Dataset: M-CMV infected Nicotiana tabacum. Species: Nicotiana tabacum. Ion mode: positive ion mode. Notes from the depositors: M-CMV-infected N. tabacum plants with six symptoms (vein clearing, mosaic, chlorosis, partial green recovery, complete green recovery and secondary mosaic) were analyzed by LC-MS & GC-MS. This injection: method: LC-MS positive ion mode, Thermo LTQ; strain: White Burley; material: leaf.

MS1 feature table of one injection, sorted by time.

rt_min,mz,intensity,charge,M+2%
0.02,154.8,4.4e5,-,-
0.02,136.9,2.8e5,-,-
0.02,151.0,1.4e5,-,-
0.02,182.9,1.1e5,-,-
0.02,164.9,9.1e4,-,-
0.52,184.8,1.1e5,-,-
0.53,178.9,1.4e5,-,-
0.54,122.9,4.9e6,1,14
0.54,150.9,2.0e6,1,22
0.54,138.8,1.3e6,1,2
0.54,136.8,1.1e6,-,-
0.54,218.8,8.9e5,-,-
0.54,104.9,6.1e5,1,17
0.54,164.8,4.5e5,-,-
0.54,120.9,2.7e5,-,-
0.54,119.0,2.6e5,-,-
0.54,180.8,2.0e5,-,-
0.54,234.0,1.5e5,-,-
0.54,194.9,1.1e5,-,-
0.54,246.9,9.5e4,-,-
0.54,348.6,6.2e4,1,-
0.55,146.1,6.3e5,1,13
0.55,220.9,3.1e5,1,14
0.55,219.9,2.8e5,-,-
0.55,232.9,2.3e5,-,-
0.55,166.1,2.3e5,-,-
0.55,89.1,2.3e5,-,-
0.55,132.9,1.8e5,-,-
0.55,148.9,1.8e5,-,-
0.55,134.9,8.1e4,-,-
0.55,120.1,6.1e4,-,-
0.55,166.7,1.2e6,-,-
0.55,234.7,3.9e5,1,-
0.55,138.0,3.0e5,-,-
0.56,194.8,1.4e5,-,-
0.56,156.8,8.3e4,-,-
0.56,250.8,6.8e4,-,-
0.57,248.8,1.1e5,-,-
0.59,112.0,8.9e4,-,-
0.59,236.8,8.1e4,1,30
0.60,321.0,1.5e5,1,-
0.60,323.1,5.9e4,-,-
0.61,488.7,1.1e5,1,-
0.61,404.8,1.1e5,1,-
0.61,572.7,6.4e4,-,-
0.61,84.9,7.5e4,-,-
0.63,290.9,9.1e5,-,-
0.63,206.9,8.3e5,1,-
0.63,542.7,5.8e5,-,-
0.63,374.8,4.7e5,-,-
0.63,458.7,4.0e5,1,-
0.63,544.7,3.1e5,1,22
0.63,626.6,2.1e5,-,-
0.63,710.6,1.3e5,1,-
0.63,712.6,1.1e5,1,-
0.63,878.4,7.2e4,1,-
0.63,794.6,7.1e4,1,-
0.63,880.5,7.1e4,1,-
0.63,526.7,6.3e4,-,-
0.63,711.9,5.9e4,-,-
0.63,168.8,6.8e5,-,-
0.63,460.8,1.9e5,-,-
0.63,376.8,1.9e5,1,-
0.63,628.7,1.4e5,1,-
0.63,796.6,8.5e4,1,-
0.63,376.2,6.7e4,-,-
0.63,464.8,6.5e4,-,-
0.64,209.0,2.8e5,1,15
0.64,630.8,8.5e4,1,-
0.64,219.2,6.1e4,-,-
0.65,171.0,5.3e5,1,10
0.65,175.2,2.6e5,1,-
0.65,213.1,7.8e4,-,-
0.65,223.1,7.0e4,-,-
0.65,104.0,7.4e6,1,3
0.65,133.0,3.0e6,-,-
0.65,185.1,3.7e5,-,-
0.65,265.0,2.0e5,1,-
0.65,243.1,1.8e5,-,-
0.65,304.3,1.7e5,-,-
0.65,263.2,1.1e5,1,-
0.65,399.3,7.0e4,-,-
0.66,147.0,1.2e7,-,-
0.66,225.1,1.5e6,1,2
0.66,292.9,1.0e6,1,-
0.66,134.0,8.1e5,1,-
0.66,90.0,3.7e5,-,-
0.66,292.2,2.2e5,-,-
0.66,184.1,1.4e5,-,-
0.66,130.1,6.8e4,-,-
0.67,120.0,4.9e5,1,5
0.67,307.1,6.4e4,1,-
0.68,170.0,4.3e5,-,-
0.68,202.0,1.9e5,-,-
0.68,339.2,1.6e5,1,6
0.68,357.1,1.4e5,1,-
0.68,188.0,1.3e5,-,-
0.69,148.0,2.2e6,1,-
0.69,187.2,6.2e4,-,-
0.69,204.2,1.6e5,-,-
0.69,176.0,1.5e5,-,-
0.69,265.2,1.0e5,-,-
0.70,205.1,8.8e5,1,4
0.70,169.1,2.7e5,-,-
0.70,114.1,1.2e5,-,-
0.71,198.0,4.6e5,1,4
0.71,309.2,2.8e5,1,-
0.71,163.0,2.1e5,1,8
0.71,177.1,1.5e5,1,-
0.71,145.1,8.2e4,-,-
0.71,286.0,6.2e4,-,-
0.71,137.0,2.8e5,-,-
0.72,118.0,4.8e5,1,-
0.72,242.0,1.3e5,1,6
0.72,180.1,6.5e4,-,-
0.72,179.2,5.9e4,-,-
0.73,138.0,3.1e5,1,-
0.73,191.1,1.4e5,1,-
0.73,93.0,1.2e5,1,2
0.73,160.2,1.2e5,-,-
0.73,154.1,1.0e5,-,-
0.74,374.3,1.7e5,1,7
0.75,116.0,6.7e5,1,-
0.75,86.0,2.5e5,1,-
0.76,193.0,3.5e5,1,-
0.76,434.1,2.7e5,1,5
0.77,226.1,5.2e5,1,4
0.77,272.0,2.2e5,1,-
0.77,98.1,1.7e5,-,-
0.78,118.1,1.5e5,-,-
0.79,286.1,5.8e5,1,3
0.79,131.1,3.4e5,1,-
0.80,210.0,1.3e6,1,2
0.80,274.3,7.0e4,1,-
0.81,175.1,4.1e5,1,-
0.81,174.1,9.2e4,-,-
0.83,360.1,2.4e6,1,3
0.83,255.2,1.0e6,1,2
0.83,702.0,2.0e5,1,12
0.83,325.1,7.3e4,1,-
0.83,335.2,2.9e5,1,3
0.83,144.1,1.4e5,-,-
0.83,145.1,7.2e4,-,-
0.83,677.0,6.8e4,-,-
0.84,150.1,1.3e5,-,-
0.85,102.0,5.6e5,1,-
0.85,84.0,4.1e5,1,-
0.85,272.2,8.1e4,1,9
0.87,172.1,1.7e5,1,-
0.87,330.1,1.4e5,1,-
0.88,242.0,1.6e5,-,-
0.88,152.0,1.2e6,1,-
0.88,161.1,1.9e5,-,-
0.88,322.0,1.7e5,1,5
0.89,135.0,2.9e5,-,-
0.90,136.0,5.3e6,1,-
0.92,330.2,1.0e5,1,-
0.94,146.1,4.6e5,1,-
0.94,244.1,3.3e5,1,3
0.95,118.0,1.2e6,1,1
0.96,515.4,1.5e5,1,6
0.97,130.0,2.2e5,1,-
0.99,186.1,7.5e4,-,-
0.99,256.0,2.8e5,1,3
1.02,130.0,1.0e5,-,-
1.03,132.1,3.2e5,1,-
1.04,168.1,2.0e5,-,-
1.07,149.1,1.8e6,1,-
1.08,170.0,3.8e6,1,1
1.08,338.8,1.9e5,1,-
1.08,515.4,9.6e4,1,11
1.09,240.2,2.5e5,1,-
1.09,142.1,7.9e4,-,-
1.09,130.1,7.1e4,-,-
1.11,153.0,1.6e7,1,5
1.11,304.9,3.8e5,1,-
1.11,304.2,1.1e5,-,-
1.12,415.0,1.1e5,1,4
1.12,150.1,3.0e5,1,-
1.13,124.1,9.7e4,-,-
1.14,240.2,2.4e5,1,4
1.14,179.1,1.6e5,-,-
1.15,341.3,1.8e5,1,-
1.15,515.5,9.4e4,-,-
1.15,356.0,7.9e4,1,-
1.17,163.1,6.3e7,1,1
1.17,324.7,8.5e5,1,-
1.17,360.9,8.8e4,-,-
1.17,195.1,7.7e4,-,-
1.21,93.0,3.8e5,1,1
1.22,438.0,2.5e5,1,12
1.26,159.1,1.1e5,-,-
1.26,515.5,8.3e5,1,6
1.26,258.3,1.1e5,-,-
1.26,172.2,9.5e4,1,-
1.27,210.1,2.8e6,1,2
1.27,192.9,2.6e5,-,-
1.27,202.2,6.3e5,1,-
1.27,222.1,4.4e5,1,8
1.30,179.1,8.2e5,1,-
1.30,357.3,3.4e5,1,4
1.31,332.3,2.6e5,-,-
1.31,161.1,4.4e6,1,-
1.32,515.4,3.0e5,1,7
1.32,124.1,2.3e5,1,-
1.32,256.2,1.4e5,1,-
1.32,206.1,6.6e4,-,-
1.33,130.0,2.4e5,1,-
1.33,147.0,7.7e4,-,-
1.35,459.5,7.0e4,1,28
1.35,138.0,3.5e6,1,1
1.35,323.1,1.4e5,-,-
1.36,186.0,4.5e6,1,2
1.36,371.0,4.0e5,1,6
1.37,182.1,9.2e5,1,3
1.37,367.0,1.3e5,1,10
1.38,190.1,7.1e4,-,-
1.38,245.0,1.2e6,1,3
1.38,488.9,5.8e5,1,4
1.38,267.1,5.9e4,1,-
1.41,256.1,1.2e5,1,9
1.42,136.0,1.8e5,-,-
1.42,119.0,1.1e5,1,-
1.44,168.1,6.0e4,-,-
1.45,205.0,2.2e5,1,-
1.45,188.1,9.2e4,-,-
1.46,131.9,2.1e6,1,1
1.46,123.1,8.5e4,-,-
1.46,307.0,8.5e4,1,-
1.47,176.0,7.3e4,-,-
1.48,245.3,2.6e5,1,-
1.49,96.0,6.9e4,-,-
1.51,268.2,1.5e5,-,-
1.51,135.1,2.2e7,1,1
1.51,269.0,7.4e5,1,3
1.51,208.0,1.1e5,-,-
1.51,413.1,6.7e4,-,-
1.51,590.2,6.0e4,1,4
1.53,132.1,2.8e6,1,-
1.53,265.9,1.6e5,-,-
1.53,348.2,3.4e5,1,3
1.56,126.0,1.7e5,1,-
1.56,284.1,1.2e5,1,-
1.56,168.1,1.2e5,-,-
1.56,552.3,6.7e4,1,16
1.57,180.1,7.0e4,-,-
1.62,237.8,2.7e5,1,-
1.62,474.4,1.4e5,1,6
1.62,88.1,1.1e5,-,-
1.62,171.1,6.7e4,-,-
1.63,169.1,2.1e5,1,-
1.63,249.2,9.3e4,-,-
1.66,396.4,5.8e4,1,12
1.67,161.0,8.3e4,-,-
1.67,366.1,6.2e4,1,8
1.67,211.0,6.0e4,1,30
1.68,88.0,1.2e7,1,-
1.71,168.1,1.2e5,-,-
1.77,270.0,1.1e5,1,-
1.80,263.2,1.7e5,1,-
1.82,220.1,8.4e5,1,6
1.82,439.1,1.3e5,1,14
1.85,185.1,6.6e4,-,-
1.87,388.4,6.3e4,-,-
1.88,243.3,1.2e5,1,11
1.88,302.2,6.2e4,-,-
1.89,174.1,4.9e6,1,1
1.89,347.1,1.6e5,1,4
1.89,265.3,1.5e5,1,-
1.89,173.2,2.6e6,-,-
1.89,172.2,1.7e6,-,-
1.89,171.1,5.4e5,-,-
1.89,251.2,2.8e5,1,-
1.89,346.1,1.7e5,-,-
1.89,345.2,1.6e5,-,-
1.89,344.2,8.8e4,-,-
1.91,166.1,6.9e6,1,1
1.91,331.0,3.3e5,1,4
1.92,188.2,7.7e4,-,-
1.95,122.0,1.2e7,1,1
1.95,242.9,1.5e5,1,-
1.95,105.1,7.3e4,-,-
1.96,195.0,8.3e4,-,-
1.99,96.2,2.3e5,-,-
2.02,263.3,1.1e5,1,-
2.02,184.1,5.9e4,-,-
2.03,348.2,6.2e4,1,-
2.04,212.1,7.2e4,-,-
2.05,316.4,1.6e5,1,-
2.08,254.2,1.3e5,1,-
2.08,218.1,6.2e4,-,-
2.09,265.2,3.0e5,1,10
2.10,220.1,4.3e5,1,-
2.10,242.1,6.1e4,-,-
2.11,250.2,2.2e5,1,-
2.13,155.2,8.2e4,1,-
2.13,482.4,5.9e4,1,-
2.14,448.4,2.9e5,1,5
2.15,265.3,1.2e5,1,-
2.15,252.0,7.3e4,1,-
2.19,319.3,2.5e5,1,-
2.20,599.5,7.6e4,1,5
2.20,300.3,7.5e4,-,-
2.21,161.0,6.1e5,1,-
2.24,210.2,9.7e6,1,2
2.24,419.2,1.5e6,1,5
2.24,418.4,4.3e5,-,-
2.24,515.2,8.0e4,1,-
2.24,232.1,7.8e4,1,-
2.25,209.3,1.2e6,-,-
2.26,414.1,6.7e4,1,-
2.27,205.1,1.5e6,1,1
2.27,409.1,9.4e4,1,-
2.28,316.3,3.3e5,1,3
2.29,298.1,1.5e5,1,-
2.30,281.2,1.2e5,1,-
2.30,295.2,8.7e4,-,-
2.32,130.1,1.6e6,1,-
2.32,300.3,9.7e4,-,-
2.35,231.2,6.4e4,-,-
2.38,318.1,1.4e5,1,4
2.40,152.1,7.8e4,-,-
2.40,442.1,5.8e4,-,-
2.41,190.1,7.1e4,-,-
2.45,374.1,8.2e4,1,14
2.48,333.3,6.1e4,1,-
2.53,114.0,3.5e5,1,-
2.54,300.2,1.0e5,-,-
2.54,280.1,6.8e4,-,-
2.57,96.0,2.8e5,-,-
2.61,198.1,2.2e5,-,-
2.62,197.1,6.8e5,-,-
2.62,195.9,1.2e5,-,-
2.63,404.0,2.5e5,1,-
2.63,409.2,7.8e4,1,-
2.63,291.3,7.2e4,1,17
2.64,170.1,7.1e5,1,-
2.64,191.1,3.0e5,-,-
2.64,187.1,1.2e5,1,-
2.64,192.1,8.6e4,-,-
2.64,95.6,8.5e4,-,-
2.64,360.1,7.2e4,1,11
2.64,284.1,7.2e4,1,19
2.65,169.1,2.9e6,-,-
2.65,168.3,4.3e5,-,-
2.65,254.2,8.2e4,1,-
2.65,329.3,1.0e5,1,-
2.65,324.2,8.9e4,1,-
2.65,375.1,6.1e4,-,-
2.66,376.2,7.1e4,1,-
2.67,185.1,9.1e6,1,-
2.67,369.0,2.3e6,1,4
2.67,207.2,8.6e5,1,-
2.67,391.0,7.8e5,1,3
2.67,201.9,5.7e5,1,-
2.67,390.3,1.6e5,-,-
2.67,367.3,1.0e5,-,-
2.67,606.1,1.0e5,1,23
2.67,389.7,8.3e4,-,-
2.67,184.2,7.0e5,-,-
2.68,368.1,3.1e5,-,-
2.68,206.2,5.9e4,-,-
2.71,196.0,7.8e4,-,-
2.73,95.7,1.1e5,-,-
2.73,344.2,1.0e5,1,-
2.76,445.5,8.0e4,1,-
2.76,224.1,1.3e5,1,-
2.76,477.9,1.2e5,1,-
2.77,200.1,2.4e7,1,28
2.77,398.9,6.1e5,1,-
2.77,400.9,4.0e5,1,19
2.77,222.1,1.5e5,1,-
2.77,272.9,1.2e5,1,-
2.77,331.3,1.1e5,1,-
2.77,851.8,7.7e4,1,-
2.77,508.1,7.0e4,1,-
2.78,398.2,1.0e5,-,-
2.78,419.3,6.9e4,1,-
2.80,194.1,8.2e4,-,-
2.81,236.2,8.4e4,1,-
2.84,370.1,1.7e5,1,6
2.84,169.1,1.1e5,-,-
2.84,312.2,7.7e4,-,-
2.85,484.4,6.5e4,1,-
2.85,252.1,6.3e4,1,-
2.85,257.2,5.9e4,-,-
2.86,96.1,3.3e5,-,-
2.86,420.2,1.7e5,1,5
2.86,219.2,3.7e5,1,3
2.88,288.1,3.6e5,1,5
2.88,293.2,8.7e4,1,15
2.89,388.3,1.3e5,1,21
2.90,204.2,1.1e5,-,-
2.90,222.1,9.3e4,-,-
2.91,312.2,1.2e5,1,10
2.91,700.1,9.4e4,1,10
2.91,95.5,6.6e4,-,-
2.92,217.1,1.3e5,1,-
2.96,365.2,7.6e4,1,-
2.96,377.3,2.0e5,1,6
